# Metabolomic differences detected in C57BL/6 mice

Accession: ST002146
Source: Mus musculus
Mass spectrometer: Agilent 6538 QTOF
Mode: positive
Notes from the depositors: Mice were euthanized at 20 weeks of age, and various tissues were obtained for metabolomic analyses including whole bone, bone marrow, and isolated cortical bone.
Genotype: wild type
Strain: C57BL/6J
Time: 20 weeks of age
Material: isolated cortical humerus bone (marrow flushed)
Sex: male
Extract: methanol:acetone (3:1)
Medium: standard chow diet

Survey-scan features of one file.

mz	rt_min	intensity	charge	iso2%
532.885	22.57	1.8e3	-	-
410.847	22.57	1.6e3	-	-
368.417	22.60	3.3e3	-	-
379.907	22.60	3.2e3	-	-
522.586	22.60	2.9e3	-	-
600.877	22.60	1.6e3	-	-
981.765	22.60	1.5e3	-	-
776.790	22.60	1.4e3	-	-
311.923	22.62	2.7e3	-	-
736.849	22.62	1.5e3	-	-
353.910	22.62	1.4e3	-	-
285.329	22.64	3.5e3	-	-
453.157	22.64	1.8e3	-	-
530.847	22.64	1.7e3	-	-
228.949	22.64	1.4e3	-	-
447.901	22.66	3.7e3	-	-
787.831	22.66	2.7e3	-	-
693.843	22.66	2.3e3	-	-
709.819	22.69	2.4e3	-	-
845.789	22.69	2.1e3	-	-
421.896	22.69	2.1e3	-	-
298.016	22.69	1.9e3	-	-
165.135	22.69	1.9e3	-	-
153.120	22.69	1.6e3	-	-
494.558	22.69	1.4e3	-	-
200.945	22.71	1.2e4	-	-
515.882	22.71	3.6e3	-	-
489.882	22.71	3.0e3	-	-
651.855	22.71	2.5e3	-	-
213.144	22.71	2.2e3	-	-
462.862	22.71	1.9e3	-	-
844.774	22.71	1.8e3	-	-
447.283	22.71	1.7e3	-	-
478.838	22.71	1.4e3	-	-
104.104	22.73	1.3e4	1	-
394.876	22.73	2.6e3	-	-
530.855	22.73	2.6e3	-	-
161.101	22.73	2.3e3	-	-
761.829	22.73	2.2e3	-	-
913.780	22.73	2.0e3	-	-
734.812	22.73	1.9e3	-	-
163.125	22.73	1.7e3	-	-
437.190	22.75	6.0e3	-	-
702.850	22.75	5.5e3	-	-
598.842	22.75	3.1e3	-	-
295.147	22.75	2.9e3	-	-
719.843	22.75	2.4e3	-	-
854.817	22.75	2.3e3	-	-
200.950	22.78	1.1e4	-	-
336.925	22.78	8.0e3	-	-
682.794	22.78	1.9e3	-	-
625.854	22.80	2.5e3	-	-
298.022	22.80	2.4e3	-	-
750.783	22.80	1.9e3	-	-
777.808	22.80	1.8e3	-	-
215.139	22.80	1.7e3	-	-
472.898	22.82	6.3e3	-	-
410.854	22.82	2.0e3	-	-
786.826	22.82	2.0e3	-	-
684.795	22.82	1.7e3	-	-
872.813	22.82	1.6e3	-	-
752.785	22.82	1.5e3	-	-
583.873	22.84	2.8e3	-	-
546.823	22.84	2.3e3	-	-
394.883	22.84	1.4e3	-	-
352.890	22.87	6.4e3	-	-
305.154	22.87	5.8e3	-	-
284.907	22.87	3.2e3	-	-
240.224	22.87	1.4e3	-	-
116.102	22.89	3.0e3	-	-
215.119	22.89	2.2e3	-	-
666.822	22.91	2.2e3	-	-
522.594	22.91	1.9e3	-	-
369.252	22.91	1.8e3	-	-
776.800	22.91	1.4e3	-	-
104.958	22.94	4.0e3	-	-
240.230	22.94	1.7e3	-	-
702.850	22.96	5.8e3	-	-
614.810	22.96	1.9e3	-	-
319.145	22.96	1.8e3	-	-
260.942	22.98	1.9e3	-	-
522.586	23.00	1.4e3	-	-
420.875	23.03	7.4e3	-	-
777.799	23.03	2.1e3	-	-
490.861	23.03	2.1e3	-	-
709.810	23.03	1.9e3	-	-
940.806	23.03	1.5e3	-	-
379.913	23.05	2.1e3	-	-
734.812	23.05	1.6e3	-	-
548.818	23.05	1.4e3	-	-
267.113	23.05	1.4e3	-	-
812.830	23.07	2.5e3	-	-
354.886	23.07	1.9e3	-	-
106.952	23.07	1.7e3	-	-
203.061	23.07	1.6e3	-	-
488.867	23.09	5.7e3	-	-
349.176	23.09	2.5e3	-	-
252.965	23.09	1.4e3	-	-
718.845	23.09	1.4e3	-	-
624.837	23.14	5.2e3	-	-
804.838	23.14	1.6e3	-	-
652.894	23.14	1.5e3	-	-
453.164	23.14	1.4e3	-	-
676.854	23.16	5.5e3	1	-
231.058	23.16	2.4e3	-	-
273.160	23.16	2.1e3	-	-
333.144	23.16	1.8e3	-	-
886.756	23.16	1.5e3	-	-
1059.784	23.16	1.4e3	-	-
300.983	23.16	1.4e3	-	-
336.918	23.19	7.1e3	-	-
540.878	23.19	6.9e3	-	-
1032.759	23.19	2.6e3	-	-
106.955	23.19	2.3e3	-	-
870.785	23.19	1.9e3	-	-
666.822	23.19	1.9e3	-	-
802.788	23.19	1.9e3	-	-
1142.732	23.19	1.4e3	-	-
556.856	23.21	5.5e3	-	-
760.812	23.21	5.5e3	-	-
530.847	23.21	2.1e3	-	-
317.116	23.21	1.8e3	-	-
1084.778	23.21	1.5e3	-	-
872.820	23.21	1.5e3	-	-
410.854	23.21	1.4e3	-	-
447.901	23.23	2.8e3	-	-
880.817	23.23	2.3e3	-	-
694.824	23.23	2.3e3	-	-
354.892	23.23	2.2e3	-	-
1100.744	23.23	1.9e3	-	-
1168.733	23.23	1.8e3	1	50
610.902	23.23	1.7e3	-	-
567.882	23.23	1.6e3	-	-
1006.755	23.23	1.6e3	-	-
310.303	23.23	1.6e3	-	-
954.745	23.23	1.5e3	-	-
354.886	23.25	2.1e3	-	-
379.913	23.25	2.1e3	-	-
282.271	23.25	2.0e3	-	-
814.864	23.25	1.8e3	-	-
818.770	23.25	1.8e3	-	-
163.125	23.25	1.8e3	-	-
990.787	23.25	1.6e3	-	-
771.845	23.25	1.5e3	-	-
709.819	23.25	1.5e3	1	-
744.839	23.28	4.8e3	-	-
828.802	23.28	4.7e3	-	-
227.950	23.28	4.2e3	-	-
896.786	23.28	3.4e3	1	-
298.022	23.28	3.3e3	-	-
839.831	23.28	2.0e3	-	-
149.110	23.28	1.8e3	-	-
303.135	23.28	1.5e3	-	-
608.866	23.30	9.0e3	-	-
422.875	23.30	3.0e3	-	-
269.985	23.30	2.2e3	-	-
923.803	23.30	2.0e3	-	-
762.818	23.30	1.9e3	-	-
702.859	23.32	1.0e4	-	-
692.827	23.32	6.0e3	-	-
906.814	23.32	5.6e3	-	-
431.913	23.32	1.7e3	-	-
218.103	23.32	1.5e3	-	-
974.801	23.34	4.1e3	-	-
666.831	23.34	2.0e3	-	-
922.801	23.34	1.8e3	-	-
898.787	23.34	1.7e3	-	-
273.160	23.34	1.7e3	-	-
770.841	23.37	9.6e3	-	-
420.882	23.37	8.0e3	-	-
558.852	23.37	2.5e3	-	-
746.881	23.37	2.0e3	-	-
252.959	23.37	1.7e3	-	-
1016.791	23.37	1.6e3	-	-
940.806	23.37	1.5e3	-	-
200.950	23.39	8.9e3	-	-
162.996	23.39	5.2e3	-	-
1110.774	23.39	2.9e3	-	-
610.910	23.39	2.6e3	-	-
282.277	23.39	2.3e3	-	-
762.809	23.39	2.3e3	-	-
262.129	23.39	1.8e3	-	-
176.062	23.41	5.8e3	-	-
964.772	23.41	3.2e3	-	-
855.819	23.41	2.3e3	-	-
1178.759	23.41	2.0e3	-	-
626.838	23.41	2.0e3	-	-
948.804	23.41	1.8e3	-	-
1246.747	23.41	1.8e3	-	-
369.258	23.41	1.7e3	-	-
991.791	23.41	1.5e3	-	-
838.824	23.44	8.6e3	-	-
802.797	23.44	1.9e3	-	-
379.907	23.44	1.8e3	-	-
291.110	23.44	1.7e3	-	-
966.775	23.44	1.4e3	-	-
447.894	23.46	2.8e3	-	-
938.770	23.46	1.8e3	-	-
1074.744	23.46	1.6e3	-	-
777.799	23.46	1.5e3	-	-
1042.789	23.48	3.4e3	-	-
830.796	23.48	2.2e3	-	-
718.845	23.48	1.7e3	-	-
702.850	23.50	1.0e4	-	-
231.058	23.50	1.8e3	-	-
410.854	23.50	1.6e3	-	-
499.894	23.50	1.4e3	-	-
460.919	23.50	1.4e3	-	-
269.991	23.53	2.8e3	-	-
804.829	23.53	1.6e3	-	-
666.822	23.53	1.6e3	-	-
203.061	23.53	1.5e3	-	-
1004.816	23.53	1.4e3	-	-
126.973	23.55	2.5e3	-	-
213.144	23.55	1.8e3	-	-
116.102	23.57	3.3e3	-	-
231.053	23.59	2.5e3	-	-
703.855	23.59	1.6e3	-	-
453.164	23.59	1.4e3	-	-
163.130	23.64	1.4e3	-	-
598.842	23.68	2.0e3	-	-
1059.772	23.68	1.5e3	-	-
702.859	23.71	8.3e3	-	-
802.788	23.71	1.6e3	-	-
215.119	23.73	1.9e3	-	-
437.190	23.75	3.0e3	-	-
163.125	23.78	2.0e3	-	-
369.252	23.80	1.5e3	-	-
437.183	23.82	4.0e3	-	-
126.124	23.84	1.5e3	-	-
228.949	23.89	1.5e3	-	-
259.114	23.89	1.5e3	-	-
378.897	23.93	1.5e3	-	-
162.992	23.98	5.9e3	-	-
556.848	23.98	3.6e3	-	-
453.157	23.98	1.9e3	-	-
137.110	24.00	1.2e4	-	-
106.955	24.00	2.2e3	-	-
964.772	24.00	1.7e3	-	-
240.171	24.03	1.9e3	-	-
158.026	24.03	1.8e3	-	-
303.135	24.03	1.5e3	-	-
336.925	24.05	3.4e3	-	-
166.133	24.05	3.0e3	-	-
231.058	24.05	2.6e3	-	-
762.809	24.07	1.4e3	-	-
120.983	24.09	5.7e3	-	-
369.258	24.09	1.8e3	-	-
169.168	24.12	2.3e3	-	-
420.882	24.14	4.0e3	-	-
274.058	24.16	2.3e3	-	-
162.996	24.18	5.9e3	-	-
447.901	24.18	1.8e3	-	-
149.110	24.18	1.5e3	-	-
116.106	24.21	2.0e3	-	-
472.898	24.25	2.5e3	-	-
315.187	24.30	1.4e3	-	-
213.144	24.32	2.0e3	-	-
362.917	24.37	1.1e4	-	-
291.110	24.37	2.5e3	-	-
163.130	24.39	1.7e3	-	-
282.277	24.39	1.5e3	-	-
300.983	24.39	1.4e3	-	-
744.848	24.43	2.1e3	-	-
158.026	24.43	1.5e3	-	-
305.154	24.46	4.2e3	-	-
814.864	24.46	2.1e3	-	-
379.913	24.46	1.4e3	-	-
744.839	24.48	1.8e3	-	-
162.992	24.50	8.2e3	-	-
404.905	24.52	2.0e3	-	-
203.061	24.55	1.4e3	-	-
231.053	24.57	3.8e3	-	-
282.271	24.57	1.6e3	-	-
610.902	24.62	2.1e3	-	-
472.890	24.62	1.8e3	-	-
828.792	24.62	1.7e3	-	-
379.907	24.73	1.4e3	-	-
291.110	24.75	2.1e3	-	-
746.881	24.77	1.7e3	-	-
282.277	24.80	1.5e3	-	-
472.898	24.84	2.2e3	-	-
